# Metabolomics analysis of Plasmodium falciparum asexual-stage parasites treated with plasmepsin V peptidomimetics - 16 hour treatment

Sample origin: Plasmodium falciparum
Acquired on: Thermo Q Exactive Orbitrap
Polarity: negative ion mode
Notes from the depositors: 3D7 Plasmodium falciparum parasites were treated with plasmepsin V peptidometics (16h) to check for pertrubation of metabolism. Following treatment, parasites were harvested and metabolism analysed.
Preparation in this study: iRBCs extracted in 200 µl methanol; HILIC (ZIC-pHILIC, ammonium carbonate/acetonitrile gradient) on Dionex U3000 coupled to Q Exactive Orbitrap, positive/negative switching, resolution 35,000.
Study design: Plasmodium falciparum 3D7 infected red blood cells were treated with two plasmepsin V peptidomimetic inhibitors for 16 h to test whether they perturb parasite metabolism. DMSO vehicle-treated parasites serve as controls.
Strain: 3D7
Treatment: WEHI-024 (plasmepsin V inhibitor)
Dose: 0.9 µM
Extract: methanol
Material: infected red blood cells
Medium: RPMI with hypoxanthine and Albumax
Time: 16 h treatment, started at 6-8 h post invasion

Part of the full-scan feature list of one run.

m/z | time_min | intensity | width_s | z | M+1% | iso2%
579.276 | 27.99 | 2.9e5 | 35 | - | - | -
867.446 | 27.99 | 1.2e5 | 26 | - | - | -
213.161 | 27.99 | 1.2e5 | 22 | - | - | -
112.833 | 27.99 | 1.1e5 | 32 | - | - | -
101.061 | 27.99 | 1.0e5 | 5 | - | - | -
620.298 | 27.99 | 9.7e4 | 21 | - | - | -
677.454 | 28.00 | 1.9e5 | 11 | - | - | -
597.312 | 28.00 | 1.8e5 | 28 | - | - | -
517.274 | 28.00 | 1.8e5 | 10 | - | - | -
805.445 | 28.00 | 1.7e5 | 7 | - | - | -
198.059 | 28.00 | 1.7e5 | 10 | - | - | -
145.984 | 28.00 | 1.4e5 | 11 | - | - | -
353.200 | 28.00 | 1.2e5 | 6 | - | - | -
765.510 | 28.00 | 1.1e5 | 17 | - | - | -
215.165 | 28.00 | 6.1e4 | 17 | - | - | -
451.278 | 28.02 | 2.9e5 | 29 | - | - | -
225.142 | 28.02 | 1.7e5 | 25 | - | - | -
481.332 | 28.02 | 1.1e5 | 5 | - | - | -
267.233 | 28.02 | 9.7e4 | 16 | - | - | -
340.204 | 28.03 | 2.7e5 | 34 | - | - | -
298.156 | 28.03 | 1.9e5 | 14 | - | - | -
451.244 | 28.03 | 1.5e5 | 8 | - | - | -
167.058 | 28.03 | 1.1e5 | 8 | - | - | -
199.170 | 28.05 | 3.4e5 | 43 | - | - | -
619.295 | 28.05 | 2.4e5 | 33 | - | - | -
194.082 | 28.05 | 1.0e5 | 19 | - | - | -
904.670 | 28.05 | 6.3e4 | 20 | - | - | -
701.487 | 28.06 | 2.0e5 | 16 | - | - | -
287.161 | 28.06 | 1.8e5 | 28 | - | - | -
122.000 | 28.06 | 1.2e5 | 6 | - | - | -
715.474 | 28.06 | 6.2e4 | 24 | - | - | -
241.072 | 28.08 | 1.5e5 | 5 | - | - | -
143.071 | 28.08 | 5.9e4 | 5 | - | - | -
239.201 | 28.08 | 5.8e4 | 5 | - | - | -
482.330 | 28.10 | 1.6e5 | 10 | - | - | -
253.217 | 28.10 | 1.2e5 | 18 | - | - | -
283.228 | 28.10 | 1.0e5 | 9 | - | - | -
309.174 | 28.11 | 2.0e5 | 16 | - | - | -
846.468 | 28.11 | 1.6e5 | 18 | - | - | -
116.934 | 28.13 | 3.3e5 | 39 | - | - | -
680.508 | 28.13 | 3.1e5 | 28 | - | - | -
123.902 | 28.13 | 2.9e5 | 16 | - | - | -
164.035 | 28.13 | 1.9e5 | 11 | - | - | -
778.525 | 28.13 | 1.7e5 | 19 | - | - | -
513.831 | 28.13 | 1.7e5 | 18 | - | - | -
257.212 | 28.13 | 1.6e5 | 5 | - | - | -
297.244 | 28.13 | 1.4e5 | 4 | - | - | -
452.366 | 28.13 | 6.6e4 | 13 | - | - | -
496.300 | 28.14 | 2.8e5 | 30 | 1 | 19 | -
713.476 | 28.14 | 1.9e5 | 28 | - | - | -
125.900 | 28.14 | 1.8e5 | 8 | - | - | -
338.245 | 28.14 | 1.7e5 | 37 | - | - | -
327.180 | 28.14 | 1.3e5 | 9 | - | - | -
225.197 | 28.14 | 7.5e4 | 10 | - | - | -
725.259 | 28.14 | 6.2e4 | 24 | - | - | -
128.333 | 28.14 | 5.2e4 | 33 | - | - | -
327.254 | 28.16 | 1.1e5 | 12 | - | - | -
122.963 | 28.16 | 7.0e4 | 20 | - | - | -
227.201 | 28.17 | 3.3e5 | 29 | - | - | -
845.466 | 28.17 | 3.0e5 | 27 | - | - | -
823.481 | 28.17 | 2.4e5 | 24 | 1 | 49 | -
188.931 | 28.17 | 6.9e4 | 21 | - | - | -
193.051 | 28.17 | 6.1e4 | 21 | - | - | -
285.244 | 28.17 | 5.5e4 | 6 | - | - | -
135.945 | 28.19 | 2.8e5 | 18 | - | - | -
454.338 | 28.19 | 2.5e5 | 29 | - | - | -
232.044 | 28.19 | 2.4e5 | 14 | - | - | -
265.148 | 28.19 | 2.3e5 | 28 | - | - | -
241.217 | 28.19 | 2.3e5 | 10 | - | - | -
225.115 | 28.19 | 1.9e5 | 14 | - | - | -
601.258 | 28.19 | 1.7e5 | 18 | - | - | -
183.012 | 28.19 | 1.5e5 | 17 | - | - | -
531.255 | 28.19 | 1.4e5 | 8 | - | - | -
965.669 | 28.20 | 2.4e5 | 25 | 1 | 68 | -
451.395 | 28.20 | 2.2e5 | 15 | - | - | -
134.047 | 28.20 | 2.0e5 | 6 | - | - | -
764.508 | 28.22 | 2.1e5 | 30 | - | - | -
558.297 | 28.22 | 1.4e5 | 19 | - | - | -
169.098 | 28.22 | 1.2e5 | 9 | - | - | -
717.485 | 28.22 | 1.1e5 | 8 | - | - | -
271.228 | 28.22 | 9.5e4 | 13 | - | - | -
473.346 | 28.22 | 5.2e4 | 10 | - | - | -
451.451 | 28.23 | 1.4e5 | 6 | - | - | -
721.463 | 28.25 | 2.2e5 | 28 | - | - | -
481.332 | 28.25 | 1.2e5 | 4 | - | - | -
951.430 | 28.25 | 1.1e5 | 5 | - | - | -
533.254 | 28.25 | 1.0e5 | 11 | - | - | -
188.948 | 28.25 | 5.3e4 | 6 | - | - | -
155.083 | 28.25 | 5.3e4 | 14 | - | - | -
903.667 | 28.26 | 1.6e5 | 25 | - | - | -
313.164 | 28.26 | 1.2e5 | 27 | - | - | -
482.831 | 28.26 | 5.3e4 | 8 | - | - | -
137.941 | 28.29 | 1.2e5 | 13 | - | - | -
517.334 | 28.29 | 1.0e5 | 5 | - | - | -
281.249 | 28.29 | 9.5e4 | 12 | - | - | -
722.465 | 28.29 | 8.3e4 | 21 | - | - | -
266.089 | 28.31 | 8.1e4 | 6 | - | - | -
570.267 | 28.32 | 9.9e4 | 15 | - | - | -
725.258 | 28.32 | 8.3e4 | 4 | - | - | -
889.428 | 28.32 | 7.0e4 | 11 | - | - | -
290.029 | 28.34 | 6.6e4 | 8 | - | - | -
170.028 | 28.36 | 1.0e5 | 14 | - | - | -
221.155 | 28.36 | 6.0e4 | 8 | - | - | -
91.022 | 28.37 | 9.9e4 | 46 | - | - | -
603.156 | 28.37 | 8.3e4 | 7 | - | - | -
667.130 | 28.37 | 6.0e4 | 5 | - | - | -
656.139 | 28.39 | 1.1e5 | 13 | - | - | -
154.087 | 28.39 | 6.0e4 | 11 | - | - | -
652.788 | 28.40 | 1.2e5 | 30 | - | - | -
225.191 | 28.40 | 5.5e4 | 7 | - | - | -
227.130 | 28.40 | 5.5e4 | 22 | - | - | -
740.121 | 28.43 | 7.4e4 | 5 | - | - | -
248.973 | 28.45 | 9.0e4 | 17 | - | - | -
242.093 | 28.45 | 5.2e4 | 10 | - | - | -
229.109 | 28.48 | 2.2e5 | 23 | 1 | 15 | -
167.058 | 28.50 | 5.5e4 | 37 | - | - | -
118.041 | 28.51 | 8.1e4 | 17 | - | - | -
758.768 | 28.51 | 5.4e4 | 17 | - | - | -
420.878 | 28.51 | 5.4e4 | 17 | - | - | -
120.045 | 28.53 | 7.6e4 | 27 | - | - | -
276.110 | 28.56 | 1.0e5 | 16 | - | - | -
754.085 | 28.56 | 5.9e4 | 12 | - | - | -
165.031 | 28.59 | 7.9e4 | 17 | - | - | -
163.051 | 28.59 | 7.9e4 | 20 | - | - | -
610.825 | 28.66 | 8.3e4 | 16 | - | - | -
250.037 | 28.67 | 7.7e4 | 84 | - | - | -
312.011 | 28.67 | 6.2e4 | 21 | - | - | -
216.994 | 28.72 | 8.0e4 | 20 | - | - | -
1116.640 | 28.72 | 5.6e4 | 20 | - | - | -
719.264 | 28.72 | 5.3e4 | 12 | - | - | -
686.281 | 28.77 | 6.9e4 | 12 | - | - | -
303.037 | 28.82 | 3.3e5 | 27 | - | - | -
348.022 | 28.84 | 6.8e4 | 18 | - | - | -
146.025 | 28.85 | 7.3e4 | 24 | - | - | -
103.015 | 28.85 | 5.3e4 | 61 | - | - | -
557.842 | 28.92 | 6.6e4 | 44 | - | - | -
792.245 | 28.92 | 5.4e4 | 19 | - | - | -
599.833 | 28.92 | 5.4e4 | 18 | - | - | -
719.766 | 28.94 | 6.9e4 | 20 | - | - | -
560.317 | 28.94 | 6.0e4 | 25 | - | - | -
838.059 | 28.95 | 6.3e4 | 6 | - | - | -
864.726 | 28.98 | 6.1e4 | 26 | - | - | -
633.297 | 28.98 | 5.7e4 | 7 | 2 | 64 | -
641.825 | 29.02 | 6.3e4 | 5 | - | - | -
150.002 | 29.07 | 2.3e5 | 22 | 1 | 13 | -
705.799 | 29.15 | 6.4e4 | 26 | - | - | -
137.036 | 29.16 | 9.0e4 | 22 | - | - | -
144.111 | 29.21 | 6.5e4 | 4 | - | - | -
813.736 | 29.25 | 7.2e4 | 18 | - | - | -
420.877 | 29.25 | 5.5e4 | 17 | - | - | -
769.773 | 29.31 | 5.5e4 | 8 | - | - | -
485.853 | 29.33 | 6.0e4 | 16 | - | - | -
123.971 | 29.39 | 5.7e4 | 19 | - | - | -
504.860 | 29.41 | 6.6e4 | 5 | - | - | -
739.762 | 29.41 | 6.6e4 | 11 | - | - | -
630.835 | 29.41 | 5.9e4 | 5 | - | - | -
96.988 | 29.49 | 1.3e5 | 30 | - | - | -
325.904 | 29.49 | 6.4e4 | 5 | - | - | -
196.019 | 29.49 | 6.2e4 | 37 | - | - | -
714.817 | 29.54 | 5.9e4 | 13 | - | - | -
845.230 | 29.54 | 5.6e4 | 27 | 2 | 92 | -
738.113 | 29.56 | 5.8e4 | 20 | - | - | -
838.059 | 29.56 | 5.5e4 | 7 | - | - | -
149.018 | 29.57 | 6.7e4 | 22 | - | - | -
833.745 | 29.60 | 5.8e4 | 18 | - | - | -
633.299 | 29.64 | 5.8e4 | 8 | - | - | -
683.819 | 29.65 | 6.1e4 | 9 | - | - | -
686.782 | 29.70 | 5.6e4 | 11 | - | - | -
758.769 | 29.77 | 7.9e4 | 33 | - | - | -
811.763 | 29.80 | 6.8e4 | 6 | - | - | -
652.812 | 29.88 | 5.4e4 | 8 | - | - | -
864.723 | 29.90 | 7.2e4 | 12 | - | - | -
569.266 | 30.00 | 6.0e4 | 19 | - | - | -
939.706 | 30.01 | 5.4e4 | 9 | - | - | -
758.781 | 30.03 | 7.9e4 | 9 | - | - | -
853.755 | 30.03 | 5.3e4 | 13 | - | - | -
101.989 | 30.08 | 7.7e4 | 106 | - | - | -
898.211 | 30.11 | 5.7e4 | 19 | - | - | -
822.754 | 30.16 | 7.3e4 | 6 | - | - | -
420.877 | 30.17 | 5.8e4 | 13 | - | - | -
557.842 | 30.22 | 1.1e5 | 20 | - | - | -
648.119 | 30.22 | 6.5e4 | 7 | - | - | -
739.763 | 30.26 | 6.4e4 | 7 | - | - | -
738.113 | 30.26 | 5.6e4 | 24 | - | - | -
769.773 | 30.27 | 7.6e4 | 8 | - | - | -
727.781 | 30.29 | 5.4e4 | 12 | - | - | -
873.382 | 30.32 | 7.7e4 | 25 | - | - | -
96.970 | 30.32 | 6.4e4 | 50 | - | - | -
855.727 | 30.34 | 6.9e4 | 30 | - | - | -
878.710 | 30.34 | 5.6e4 | 9 | - | - | -
580.315 | 30.35 | 7.2e4 | 21 | - | - | -
504.860 | 30.43 | 6.7e4 | 7 | - | - | -
931.192 | 30.45 | 5.5e4 | 6 | - | - | -
705.799 | 30.47 | 8.9e4 | 32 | - | - | -
895.370 | 30.47 | 7.3e4 | 21 | - | - | -
580.814 | 30.48 | 6.0e4 | 16 | - | - | -
325.904 | 30.52 | 5.5e4 | 8 | - | - | -
789.784 | 30.53 | 5.6e4 | 32 | - | - | -
738.113 | 30.56 | 5.6e4 | 11 | - | - | -
661.452 | 30.56 | 5.3e4 | 11 | - | - | -
